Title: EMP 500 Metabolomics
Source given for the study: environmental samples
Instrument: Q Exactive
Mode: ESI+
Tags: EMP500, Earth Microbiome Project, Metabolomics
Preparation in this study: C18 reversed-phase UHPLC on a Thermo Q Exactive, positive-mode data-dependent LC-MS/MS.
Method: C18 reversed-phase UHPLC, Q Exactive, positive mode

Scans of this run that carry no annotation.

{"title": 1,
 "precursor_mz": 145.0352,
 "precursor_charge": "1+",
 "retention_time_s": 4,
 "peaks": {"56.965": 31,"69.034": 21,"71.049": 25,"72.081": 40,"84.960": 999,"85.028": 37,"85.963": 25,"97.008": 66,"99.044": 70,"100.112": 92,"102.970": 245,"118.967": 30,"120.981": 103,"121.966": 39,"122.019": 868,"127.039": 25}}

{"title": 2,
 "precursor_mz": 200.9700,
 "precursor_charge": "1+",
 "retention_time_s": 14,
 "peaks": {"58.066": 25,"86.096": 111,"116.988": 21,"128.019": 51,"130.017": 27,"134.999": 193,"136.000": 29,"144.983": 23,"153.010": 92,"162.994": 236,"163.994": 31,"172.978": 83,"186.985": 24,"190.989": 999,"191.990": 139,"200.973": 227}}

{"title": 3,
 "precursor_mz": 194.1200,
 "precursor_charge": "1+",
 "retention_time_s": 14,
 "peaks": {"58.066": 46,"80.948": 999,"89.060": 20,"102.022": 24,"112.006": 23,"128.019": 48,"129.020": 62,"130.017": 241,"135.044": 131,"148.027": 41,"149.009": 27,"171.025": 47,"194.118": 249}}

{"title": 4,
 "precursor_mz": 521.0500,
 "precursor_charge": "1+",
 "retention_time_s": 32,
 "peaks": {"72.927": 42,"73.035": 40,"140.987": 52,"217.002": 187,"231.017": 52,"235.012": 168,"249.028": 598,"286.759": 47,"328.985": 999,"346.996": 74,"467.898": 51}}

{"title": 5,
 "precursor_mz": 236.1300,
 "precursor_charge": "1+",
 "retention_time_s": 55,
 "peaks": {"55.935": 43,"73.029": 37,"76.968": 26,"84.960": 142,"86.096": 40,"87.044": 40,"105.070": 999,"172.943": 168,"177.055": 43,"179.107": 53,"190.954": 157,"195.959": 123,"213.923": 163,"213.969": 36,"230.958": 41,"236.128": 353}}

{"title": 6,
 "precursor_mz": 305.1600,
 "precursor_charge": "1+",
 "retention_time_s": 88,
 "peaks": {"75.991": 22,"78.942": 20,"84.960": 40,"95.071": 24,"97.947": 25,"136.062": 110,"240.911": 29,"289.273": 27,"305.157": 999}}

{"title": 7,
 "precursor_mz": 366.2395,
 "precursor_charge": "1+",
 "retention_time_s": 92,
 "peaks": {"58.066": 57,"83.061": 83,"113.071": 78,"126.103": 93,"305.185": 102,"315.789": 60,"323.195": 163,"366.239": 999}}

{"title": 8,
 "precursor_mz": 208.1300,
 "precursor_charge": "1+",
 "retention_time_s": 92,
 "peaks": {"84.960": 999,"87.044": 24,"102.970": 214,"107.049": 25,"120.981": 71,"125.986": 183,"143.997": 487,"149.060": 197,"150.066": 76,"162.007": 59,"184.970": 99,"208.133": 172}}

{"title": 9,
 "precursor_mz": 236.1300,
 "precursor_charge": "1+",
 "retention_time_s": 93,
 "peaks": {"55.935": 31,"57.070": 30,"84.960": 56,"86.096": 28,"90.977": 30,"138.055": 37,"160.083": 32,"166.050": 115,"167.058": 999,"179.106": 33,"183.913": 36,"213.922": 111,"236.128": 524}}

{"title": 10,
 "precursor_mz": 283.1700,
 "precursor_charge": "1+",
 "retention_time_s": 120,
 "peaks": {"73.029": 21,"87.044": 21,"89.060": 407,"117.057": 149,"133.086": 181,"143.073": 174,"158.084": 38,"177.112": 20,"197.012": 22,"223.971": 990,"224.975": 93,"237.003": 58,"239.150": 46,"265.981": 999,"266.984": 106}}

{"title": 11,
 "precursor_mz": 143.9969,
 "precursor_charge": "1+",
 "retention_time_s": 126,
 "peaks": {"56.965": 68,"70.013": 45,"79.018": 370,"84.960": 999,"85.040": 42,"88.023": 207,"97.008": 21,"99.044": 21,"100.112": 23,"102.970": 248,"120.024": 40,"120.981": 108,"121.966": 36,"122.019": 281}}

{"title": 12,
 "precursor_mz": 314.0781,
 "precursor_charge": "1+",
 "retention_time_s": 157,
 "peaks": {"92.049": 234,"108.044": 473,"109.048": 85,"110.060": 44,"154.061": 51,"155.069": 65,"156.012": 102,"156.077": 999,"157.015": 80,"157.081": 191,"158.007": 735,"158.082": 94,"159.010": 99,"220.018": 128,"245.103": 221,"246.106": 61,"247.109": 53,"314.080": 348}}

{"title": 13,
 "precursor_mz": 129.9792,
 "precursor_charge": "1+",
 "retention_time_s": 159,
 "peaks": {"59.061": 23,"77.999": 71,"84.081": 28,"85.040": 43,"86.007": 42,"86.026": 25,"87.004": 999,"88.953": 84,"96.009": 118,"97.008": 27,"113.964": 305}}

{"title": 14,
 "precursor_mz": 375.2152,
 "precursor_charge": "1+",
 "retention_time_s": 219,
 "peaks": {"67.055": 79,"79.055": 121,"81.070": 215,"93.070": 94,"95.086": 104,"105.070": 94,"107.049": 63,"107.085": 87,"109.065": 211,"117.070": 77,"119.085": 127,"121.065": 65,"131.086": 83,"133.101": 83,"145.101": 88,"155.085": 80,"169.101": 87,"375.214": 999}}

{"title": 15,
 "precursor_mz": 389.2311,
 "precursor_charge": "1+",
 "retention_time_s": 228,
 "peaks": {"67.055": 133,"79.054": 139,"81.070": 143,"89.060": 226,"91.054": 159,"93.070": 228,"95.085": 188,"105.070": 159,"107.049": 64,"109.065": 156,"119.086": 109,"121.065": 153,"129.070": 64,"131.086": 59,"133.065": 96,"133.086": 139,"133.100": 87,"389.230": 999}}

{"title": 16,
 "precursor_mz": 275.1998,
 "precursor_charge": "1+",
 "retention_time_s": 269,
 "peaks": {"57.070": 317,"70.065": 387,"81.070": 294,"88.075": 249,"91.054": 318,"95.086": 285,"106.086": 229,"117.070": 333,"119.086": 265,"131.086": 797,"159.118": 368,"173.132": 280,"187.112": 213,"191.143": 212,"229.195": 465,"256.264": 293,"257.190": 382,"275.200": 999}}

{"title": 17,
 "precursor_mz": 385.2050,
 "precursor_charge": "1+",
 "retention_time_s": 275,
 "peaks": {"56.965": 42,"128.986": 33,"133.065": 26,"211.064": 35,"213.080": 26,"224.073": 29,"253.112": 28,"277.111": 41,"367.195": 999,"368.198": 105,"385.201": 201}}

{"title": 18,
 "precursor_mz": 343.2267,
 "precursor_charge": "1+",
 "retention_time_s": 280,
 "peaks": {"67.055": 206,"79.054": 473,"80.948": 260,"81.070": 269,"87.044": 197,"89.060": 262,"91.054": 441,"93.070": 379,"95.085": 254,"105.070": 240,"117.070": 267,"119.086": 300,"131.086": 200,"133.086": 188,"135.081": 219,"145.101": 220,"301.141": 250,"343.225": 999}}

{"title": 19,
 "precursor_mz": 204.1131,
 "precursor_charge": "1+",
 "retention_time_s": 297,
 "peaks": {"56.965": 21,"72.938": 96,"73.029": 25,"113.964": 999,"131.974": 484,"147.092": 35,"149.023": 46,"154.991": 96,"162.043": 117,"163.099": 34,"204.113": 29}}

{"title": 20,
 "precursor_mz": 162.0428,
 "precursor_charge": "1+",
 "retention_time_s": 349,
 "peaks": {"90.977": 53,"98.000": 46,"121.016": 821,"121.076": 52,"122.000": 46,"122.072": 36,"122.084": 49,"135.092": 20,"139.027": 920,"145.076": 19,"162.043": 999}}

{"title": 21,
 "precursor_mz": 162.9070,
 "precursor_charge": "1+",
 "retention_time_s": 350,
 "peaks": {"80.948": 26,"90.977": 65,"98.000": 29,"105.034": 34,"113.964": 27,"121.016": 946,"121.076": 34,"122.000": 29,"122.071": 221,"122.084": 65,"123.079": 56,"135.092": 29,"136.087": 23,"139.027": 999,"140.081": 39,"146.071": 22}}

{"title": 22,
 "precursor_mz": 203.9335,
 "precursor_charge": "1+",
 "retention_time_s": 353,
 "peaks": {"57.918": 21,"82.945": 23,"85.029": 23,"90.977": 21,"121.016": 111,"121.076": 26,"139.027": 218,"146.071": 22,"162.043": 999,"162.103": 134,"162.907": 391,"163.086": 28,"175.124": 27,"186.103": 38}}

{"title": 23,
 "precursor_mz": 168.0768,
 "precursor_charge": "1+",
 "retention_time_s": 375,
 "peaks": {"59.061": 43,"85.040": 39,"109.040": 35,"124.087": 25,"125.072": 21,"125.082": 85,"126.056": 28,"126.066": 217,"127.050": 47,"127.061": 57,"150.066": 999,"151.070": 47,"168.077": 547}}

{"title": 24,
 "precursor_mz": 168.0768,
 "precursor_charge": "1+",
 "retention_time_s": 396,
 "peaks": {"59.061": 49,"85.040": 28,"109.040": 38,"110.060": 21,"125.071": 35,"125.082": 115,"126.066": 259,"127.052": 52,"127.061": 61,"150.066": 999,"151.070": 42,"168.077": 514}}

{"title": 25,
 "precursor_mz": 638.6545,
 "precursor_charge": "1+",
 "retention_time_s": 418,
 "peaks": {"111.038": 36,"143.821": 39,"167.029": 34,"225.820": 37,"309.326": 419,"310.309": 999,"327.336": 243,"456.985": 37,"593.598": 77}}

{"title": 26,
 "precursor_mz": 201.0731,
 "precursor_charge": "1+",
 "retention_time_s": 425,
 "peaks": {"88.905": 53,"90.977": 79,"116.047": 102,"128.143": 116,"145.079": 56,"161.071": 59,"184.046": 56,"201.074": 999}}

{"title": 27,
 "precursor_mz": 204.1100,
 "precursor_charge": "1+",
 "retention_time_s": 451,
 "peaks": {"64.978": 132,"90.977": 443,"121.017": 94,"121.966": 114,"122.072": 81,"139.026": 108,"148.087": 116,"162.043": 960,"162.103": 342,"162.908": 286,"162.998": 432,"163.047": 80,"163.086": 113,"163.098": 282,"163.122": 139,"186.103": 314,"187.098": 314,"204.113": 999}}

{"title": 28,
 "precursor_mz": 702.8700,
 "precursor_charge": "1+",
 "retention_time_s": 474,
 "peaks": {"90.977": 440,"158.964": 502,"162.998": 40,"193.849": 35,"226.951": 999,"362.929": 188,"675.216": 45}}

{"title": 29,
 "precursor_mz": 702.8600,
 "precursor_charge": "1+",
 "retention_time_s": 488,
 "peaks": {"56.021": 22,"60.996": 25,"73.029": 34,"82.993": 24,"90.977": 599,"158.964": 569,"162.998": 36,"218.867": 26,"226.952": 999,"362.926": 115}}

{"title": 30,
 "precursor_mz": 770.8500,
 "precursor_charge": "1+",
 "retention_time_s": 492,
 "peaks": {"90.977": 453,"158.964": 519,"226.952": 999,"294.938": 36,"362.927": 157,"430.914": 68}}

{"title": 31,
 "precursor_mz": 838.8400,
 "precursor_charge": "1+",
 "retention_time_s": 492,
 "peaks": {"90.977": 359,"158.964": 492,"226.952": 999,"294.939": 43,"362.927": 189,"430.914": 114}}

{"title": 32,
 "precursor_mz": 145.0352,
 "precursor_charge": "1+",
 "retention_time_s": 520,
 "peaks": {"56.965": 41,"84.960": 999,"85.029": 29,"85.963": 27,"97.008": 34,"99.044": 36,"102.970": 244,"120.981": 106,"121.966": 59,"122.019": 433}}

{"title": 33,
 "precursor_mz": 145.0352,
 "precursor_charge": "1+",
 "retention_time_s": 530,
 "peaks": {"56.965": 38,"71.049": 24,"81.034": 27,"84.960": 999,"85.028": 41,"97.008": 28,"99.044": 57,"102.970": 244,"120.981": 111,"121.966": 34,"122.019": 340}}

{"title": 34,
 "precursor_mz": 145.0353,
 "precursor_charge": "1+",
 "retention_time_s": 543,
 "peaks": {"56.965": 35,"69.034": 22,"71.049": 22,"81.034": 26,"84.960": 999,"85.029": 47,"85.963": 21,"97.008": 29,"99.044": 72,"102.970": 243,"120.981": 117,"121.966": 35,"122.019": 404,"127.039": 22}}

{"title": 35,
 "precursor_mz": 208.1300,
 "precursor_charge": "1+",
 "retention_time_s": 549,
 "peaks": {"58.065": 71,"84.960": 999,"86.877": 21,"87.044": 38,"102.970": 173,"120.838": 22,"120.981": 32,"125.986": 138,"143.997": 364,"149.060": 510,"162.006": 22,"174.985": 30,"184.970": 102,"203.938": 47,"208.133": 402}}

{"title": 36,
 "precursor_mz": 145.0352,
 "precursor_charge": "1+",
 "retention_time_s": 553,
 "peaks": {"56.965": 38,"84.960": 999,"85.029": 39,"85.963": 24,"97.008": 35,"99.044": 50,"102.970": 233,"120.981": 111,"121.966": 37,"122.019": 433}}
